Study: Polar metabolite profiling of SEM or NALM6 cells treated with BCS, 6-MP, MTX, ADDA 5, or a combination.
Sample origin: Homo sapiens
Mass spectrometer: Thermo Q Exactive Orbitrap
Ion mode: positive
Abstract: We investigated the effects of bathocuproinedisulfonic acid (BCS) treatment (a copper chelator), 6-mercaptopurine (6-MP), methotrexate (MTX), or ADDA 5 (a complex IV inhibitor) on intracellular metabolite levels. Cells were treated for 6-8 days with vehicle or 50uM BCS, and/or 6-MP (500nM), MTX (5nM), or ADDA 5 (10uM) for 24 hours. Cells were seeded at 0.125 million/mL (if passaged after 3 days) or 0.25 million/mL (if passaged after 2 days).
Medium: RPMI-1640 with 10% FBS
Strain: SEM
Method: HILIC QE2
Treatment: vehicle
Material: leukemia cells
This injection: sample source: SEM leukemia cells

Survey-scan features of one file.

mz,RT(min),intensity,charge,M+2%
429.125,8.96,3.9e5,-,-
379.097,8.96,2.7e5,-,-
194.052,8.96,2.5e5,-,-
189.196,8.96,2.5e5,-,-
232.101,8.96,2.2e5,-,-
285.105,8.96,1.9e5,-,-
358.073,8.96,1.7e5,-,-
231.061,8.96,1.4e5,-,-
257.066,8.96,1.4e5,-,-
269.076,8.96,1.4e5,-,-
277.074,8.96,1.3e5,-,-
156.049,8.96,1.2e5,-,-
182.052,8.96,1.2e5,-,-
391.098,8.98,9.7e5,1,-
419.081,8.98,7.8e5,1,-
207.098,8.98,6.9e5,-,-
248.035,8.98,3.9e5,-,-
582.989,8.98,3.7e5,-,-
267.118,8.98,3.5e5,-,-
353.118,8.98,3.3e5,-,-
383.012,8.98,3.0e5,-,-
72.081,8.98,2.9e5,-,-
379.086,8.98,2.9e5,-,-
165.066,8.98,2.8e5,-,-
343.076,8.98,2.5e5,-,-
415.097,8.98,2.1e5,-,-
425.129,8.98,1.6e5,-,-
391.134,8.98,1.6e5,-,-
401.080,8.98,1.3e5,-,-
421.335,8.98,1.2e5,-,-
177.087,9.01,4.7e5,-,-
351.103,9.01,3.3e5,-,-
123.040,9.01,2.5e5,-,-
410.118,9.01,2.1e5,-,-
212.103,9.01,1.7e5,-,-
198.185,9.01,1.3e5,-,-
389.020,9.01,1.3e5,-,-
279.118,9.01,1.1e5,-,-
207.061,9.01,1.1e5,-,-
101.071,9.03,8.8e5,-,-
229.129,9.03,1.6e5,-,-
445.108,9.03,1.4e5,-,-
338.341,9.03,1.1e5,-,-
380.167,9.03,1.1e5,-,-
706.008,9.03,1.1e5,-,-
243.097,9.06,7.0e5,-,-
164.143,9.06,1.0e5,-,-
136.062,9.08,5.6e5,-,-
686.097,9.08,4.0e5,-,-
332.561,9.08,2.7e5,-,-
178.159,9.08,1.6e5,-,-
73.790,9.11,5.0e5,-,-
428.036,9.11,3.3e5,-,-
438.095,9.11,1.9e5,-,-
73.789,9.11,1.7e5,-,-
191.164,9.11,1.7e5,-,-
123.055,9.13,8.9e5,-,-
236.076,9.13,8.8e5,-,-
192.087,9.13,7.7e5,-,-
318.093,9.13,2.1e5,-,-
329.005,9.13,1.4e5,-,-
434.080,9.13,1.4e5,-,-
73.901,9.13,1.1e5,-,-
147.067,9.15,5.9e5,-,-
130.042,9.15,5.8e5,-,-
169.058,9.15,3.9e5,-,-
130.059,9.15,3.6e5,-,-
147.088,9.15,2.9e5,-,-
172.141,9.15,1.7e5,-,-
200.184,9.15,1.4e5,-,-
225.039,9.15,1.2e5,-,-
183.040,9.18,9.1e5,-,-
130.089,9.18,3.5e5,-,-
110.027,9.18,2.9e5,-,-
412.098,9.18,2.9e5,-,-
437.092,9.20,9.7e5,-,-
626.978,9.20,3.0e5,-,-
233.084,9.20,2.6e5,-,-
80.049,9.20,2.6e5,-,-
75.031,9.20,2.4e5,-,-
117.102,9.20,1.8e5,-,-
129.066,9.23,8.0e5,-,-
85.052,9.23,5.8e5,-,-
153.029,9.23,5.1e5,-,-
150.128,9.23,2.6e5,-,-
507.126,9.23,2.3e5,-,-
150.027,9.23,2.2e5,-,-
182.045,9.23,1.1e5,-,-
416.066,9.25,3.5e5,-,-
253.104,9.25,2.4e5,-,-
213.160,9.25,1.9e5,-,-
486.071,9.25,1.7e5,-,-
377.028,9.25,1.7e5,-,-
130.056,9.28,1.2e6,-,-
144.982,9.28,6.1e5,-,-
350.119,9.28,4.2e5,-,-
377.086,9.28,3.4e5,-,-
463.119,9.28,3.3e5,-,-
394.078,9.28,2.8e5,-,-
473.119,9.28,2.8e5,-,-
74.023,9.28,2.4e5,-,-
362.060,9.30,7.5e5,1,-
344.072,9.30,6.6e5,-,-
363.114,9.30,6.5e5,-,-
365.082,9.30,5.2e5,-,-
178.043,9.30,4.7e5,-,-
269.106,9.30,3.0e5,-,-
255.016,9.30,2.7e5,-,-
157.080,9.30,2.0e5,-,-
360.150,9.30,1.7e5,-,-
97.028,9.30,1.7e5,-,-
222.061,9.32,4.7e5,-,-
116.071,9.32,2.5e5,-,-
567.050,9.32,2.4e5,-,-
375.091,9.32,2.4e5,-,-
360.092,9.32,1.9e5,-,-
420.318,9.32,1.4e5,-,-
375.040,9.35,7.6e5,1,-
334.124,9.35,4.3e5,-,-
365.104,9.35,4.3e5,-,-
551.073,9.35,4.1e5,-,-
384.042,9.35,3.9e5,-,-
296.051,9.35,3.4e5,-,-
262.103,9.35,3.3e5,-,-
284.028,9.35,3.3e5,-,-
170.096,9.35,2.3e5,-,-
159.029,9.35,2.1e5,-,-
363.103,9.35,1.9e5,-,-
337.086,9.35,1.8e5,-,-
202.082,9.35,1.7e5,-,-
244.081,9.35,1.5e5,-,-
339.070,9.35,1.4e5,-,-
95.013,9.37,1.1e6,-,-
311.051,9.37,1.1e6,-,-
267.061,9.37,1.0e6,-,-
179.045,9.37,1.0e6,-,-
157.061,9.37,8.6e5,-,-
209.056,9.37,5.3e5,-,-
134.058,9.37,4.9e5,-,-
237.006,9.37,4.7e5,-,-
113.023,9.37,4.6e5,-,-
181.061,9.37,3.8e5,-,-
517.130,9.37,3.1e5,-,-
111.008,9.37,2.9e5,-,-
342.102,9.37,2.7e5,-,-
456.058,9.37,2.5e5,-,-
492.114,9.37,2.5e5,-,-
392.118,9.37,2.2e5,-,-
346.087,9.37,1.9e5,-,-
230.113,9.37,1.8e5,-,-
348.103,9.37,1.7e5,-,-
100.039,9.37,1.6e5,-,-
292.066,9.37,1.5e5,-,-
197.056,9.40,1.2e6,-,-
351.043,9.40,1.1e6,-,-
136.060,9.40,9.3e5,-,-
74.024,9.40,8.5e5,-,-
493.110,9.40,6.5e5,-,-
368.082,9.40,5.6e5,-,-
264.084,9.40,4.9e5,-,-
318.081,9.40,4.8e5,-,-
421.107,9.40,3.9e5,-,-
434.093,9.40,2.9e5,-,-
171.029,9.40,2.6e5,-,-
124.063,9.40,2.3e5,-,-
350.108,9.40,2.2e5,-,-
349.087,9.40,2.1e5,-,-
393.113,9.40,1.8e5,-,-
367.098,9.40,1.8e5,-,-
252.071,9.40,1.5e5,-,-
432.124,9.40,1.4e5,-,-
118.050,9.40,1.2e5,-,-
88.039,9.42,1.2e6,-,-
378.083,9.42,1.0e6,-,-
429.059,9.42,9.5e5,-,-
199.021,9.42,9.4e5,-,-
190.071,9.42,8.9e5,-,-
382.042,9.42,8.1e5,-,-
381.113,9.42,6.8e5,-,-
265.103,9.42,6.0e5,-,-
90.055,9.42,5.7e5,-,-
294.100,9.42,4.6e5,-,-
272.087,9.42,4.5e5,-,-
447.105,9.42,4.4e5,-,-
234.061,9.42,4.3e5,-,-
276.998,9.42,3.9e5,-,-
399.012,9.42,3.4e5,-,-
312.092,9.42,3.2e5,-,-
285.071,9.42,3.1e5,-,-
458.086,9.42,3.1e5,-,-
366.102,9.42,2.8e5,-,-
417.113,9.42,2.6e5,-,-
331.076,9.42,2.6e5,-,-
359.108,9.42,2.5e5,-,-
423.124,9.42,2.3e5,-,-
183.076,9.42,2.3e5,-,-
666.131,9.42,2.3e5,-,-
163.050,9.42,2.2e5,-,-
495.091,9.42,2.2e5,-,-
189.196,9.42,2.1e5,-,-
414.060,9.42,1.9e5,-,-
553.998,9.42,1.9e5,-,-
228.050,9.42,1.9e5,-,-
114.055,9.42,1.7e5,-,-
70.029,9.42,1.4e5,-,-
264.071,9.45,1.1e6,-,-
172.060,9.45,1.0e6,-,-
393.102,9.45,9.2e5,-,-
316.065,9.45,8.8e5,-,-
364.098,9.45,8.6e5,-,-
232.043,9.45,8.1e5,-,-
296.097,9.45,8.1e5,-,-
221.077,9.45,7.4e5,-,-
537.041,9.45,7.2e5,1,-
295.113,9.45,6.3e5,-,-
324.092,9.45,6.1e5,-,-
340.087,9.45,5.8e5,-,-
204.044,9.45,5.7e5,-,-
155.045,9.45,5.5e5,-,-
213.087,9.45,5.5e5,-,-
160.060,9.45,5.3e5,-,-
193.054,9.45,5.2e5,-,-
87.044,9.45,5.2e5,-,-
345.042,9.45,5.1e5,-,-
248.124,9.45,4.8e5,-,-
320.108,9.45,4.5e5,-,-
195.077,9.45,4.5e5,-,-
206.066,9.45,4.5e5,-,-
352.087,9.45,4.4e5,-,-
230.027,9.45,4.2e5,-,-
385.069,9.45,4.1e5,-,-
176.056,9.45,3.9e5,-,-
413.064,9.45,3.8e5,-,-
323.108,9.45,3.8e5,-,-
164.055,9.45,3.7e5,-,-
320.061,9.45,3.7e5,-,-
222.097,9.45,3.4e5,-,-
200.056,9.45,3.1e5,-,-
235.092,9.45,3.1e5,-,-
187.024,9.45,3.0e5,-,-
334.076,9.45,2.9e5,-,-
377.118,9.45,2.8e5,-,-
223.071,9.45,2.8e5,-,-
267.118,9.45,2.6e5,-,-
281.061,9.45,2.5e5,-,-
272.076,9.45,2.4e5,-,-
415.098,9.45,2.1e5,-,-
356.058,9.45,2.0e5,-,-
165.066,9.45,1.9e5,-,-
428.093,9.45,1.8e5,-,-
317.048,9.45,1.8e5,-,-
136.039,9.45,1.8e5,-,-
145.061,9.45,1.8e5,-,-
318.093,9.45,1.7e5,-,-
424.108,9.45,1.6e5,-,-
400.098,9.45,1.6e5,-,-
448.120,9.45,1.6e5,-,-
146.981,9.45,1.4e5,-,-
320.097,9.45,1.4e5,-,-
364.123,9.47,1.0e6,-,-
178.071,9.47,9.1e5,-,-
361.085,9.47,7.6e5,-,-
301.053,9.47,6.6e5,-,-
249.072,9.47,5.9e5,-,-
86.060,9.47,5.6e5,-,-
134.045,9.47,5.4e5,-,-
213.050,9.47,4.2e5,-,-
127.039,9.47,4.0e5,-,-
170.045,9.47,3.7e5,-,-
344.058,9.47,3.2e5,-,-
203.114,9.47,3.2e5,-,-
101.060,9.47,2.9e5,-,-
346.113,9.47,2.8e5,-,-
323.060,9.47,2.7e5,-,-
363.052,9.47,2.7e5,-,-
301.066,9.47,2.6e5,-,-
305.049,9.47,2.6e5,-,-
271.092,9.47,2.3e5,-,-
344.097,9.47,2.3e5,-,-
376.086,9.47,2.3e5,-,-
365.118,9.47,2.2e5,-,-
126.019,9.47,2.2e5,-,-
343.113,9.47,2.1e5,-,-
190.082,9.47,2.1e5,-,-
243.061,9.47,2.0e5,-,-
384.089,9.47,1.9e5,-,-
396.113,9.47,1.8e5,-,-
155.034,9.47,1.7e5,-,-
416.082,9.47,1.7e5,-,-
348.092,9.47,1.7e5,-,-
376.134,9.47,1.6e5,-,-
209.044,9.47,1.4e5,-,-
143.034,9.47,1.2e5,-,-
274.103,9.49,1.1e6,-,-
232.093,9.49,5.7e5,-,-
386.118,9.49,3.4e5,-,-
246.108,9.49,2.5e5,-,-
452.103,9.49,2.0e5,-,-
406.097,9.49,1.8e5,-,-
100.076,9.49,1.6e5,-,-
362.070,9.49,1.5e5,-,-
252.107,9.52,1.1e6,-,-
508.110,9.52,7.5e5,-,-
355.068,9.52,5.6e5,-,-
369.053,9.52,2.8e5,-,-
332.078,9.52,2.3e5,-,-
227.103,9.52,1.8e5,-,-
302.098,9.54,1.2e6,1,-
338.119,9.54,8.3e5,-,-
85.028,9.54,6.1e5,-,-
509.161,9.54,3.3e5,-,-
241.082,9.57,1.1e6,-,-
146.165,9.57,2.9e5,-,-
89.055,9.57,2.6e5,-,-
547.152,9.57,1.9e5,-,-
131.034,9.59,1.1e6,-,-
107.065,9.59,2.8e5,-,-
149.058,9.62,1.1e6,-,-
198.051,9.62,9.1e5,-,-
96.044,9.62,8.4e5,-,-
76.039,9.62,7.3e5,-,-
86.096,9.62,7.2e5,-,-
604.060,9.62,3.4e5,-,-
222.029,9.62,3.0e5,-,-
80.973,9.62,2.8e5,-,-
368.091,9.62,2.4e5,-,-
133.079,9.62,2.3e5,-,-
150.076,9.62,2.1e5,-,-
80.049,9.62,2.1e5,-,-
148.053,9.64,9.2e5,-,-
166.026,9.64,3.5e5,-,-
153.071,9.64,2.0e5,-,-
117.102,9.64,1.8e5,-,-
124.087,9.64,1.6e5,-,-
98.984,9.67,1.2e6,-,-
110.057,9.67,9.4e5,-,-
216.063,9.67,7.6e5,-,-
166.063,9.67,5.0e5,-,-
71.073,9.67,4.6e5,-,-
203.103,9.67,3.4e5,-,-
538.135,9.67,2.3e5,-,-
460.203,9.67,1.8e5,-,-
86.096,9.69,8.9e5,-,-
427.106,9.69,5.5e5,-,-
237.108,9.69,4.9e5,-,-
550.206,9.69,4.0e5,-,-
395.161,9.69,2.9e5,-,-
147.079,9.69,2.2e5,-,-
787.124,9.69,2.2e5,-,-
71.072,9.69,1.9e5,-,-
97.028,9.69,1.4e5,-,-
389.120,9.71,8.7e5,-,-
298.096,9.71,3.6e5,-,-
176.055,9.71,3.6e5,-,-
515.135,9.71,1.9e5,-,-
114.055,9.71,1.5e5,-,-
74.096,9.76,6.9e5,-,-
80.973,9.76,4.1e5,-,-
145.069,9.76,2.2e5,-,-
399.250,9.76,1.9e5,-,-
285.094,9.76,1.7e5,-,-
115.039,9.76,1.6e5,-,-
129.018,9.76,1.4e5,-,-
89.060,9.76,1.1e5,-,-
368.081,9.79,4.5e5,-,-
345.105,9.79,2.1e5,-,-
159.076,9.81,3.7e5,-,-
92.046,9.81,3.3e5,-,-
164.067,9.81,2.1e5,-,-
139.055,9.84,9.4e5,-,-
116.034,9.84,6.7e5,-,-
136.060,9.84,6.0e5,-,-
311.051,9.84,5.3e5,-,-
710.116,9.84,4.5e5,1,-
174.076,9.84,1.9e5,-,-
76.459,9.84,1.5e5,-,-
179.082,9.84,1.5e5,-,-
691.137,9.86,6.4e5,1,-
188.103,9.86,3.2e5,-,-
530.055,9.86,3.1e5,-,-
660.146,9.86,3.1e5,-,-
80.973,9.86,3.0e5,-,-
584.146,9.86,2.0e5,-,-
340.988,9.86,1.6e5,-,-
376.098,9.88,7.0e5,-,-
262.092,9.88,2.1e5,-,-
239.149,9.88,1.2e5,-,-
126.266,9.88,1.2e5,-,-
347.107,9.88,9.2e4,-,-
437.092,9.91,5.4e5,-,-
376.026,9.91,2.9e5,-,-
273.000,9.91,2.7e5,-,-
309.079,9.91,2.6e5,-,-
336.140,9.91,2.4e5,-,-
150.055,9.91,2.4e5,-,-
430.038,9.91,2.4e5,-,-
265.092,9.91,1.7e5,-,-
170.081,9.91,1.5e5,-,-
198.185,9.91,1.5e5,-,-
114.091,9.93,1.2e6,1,-
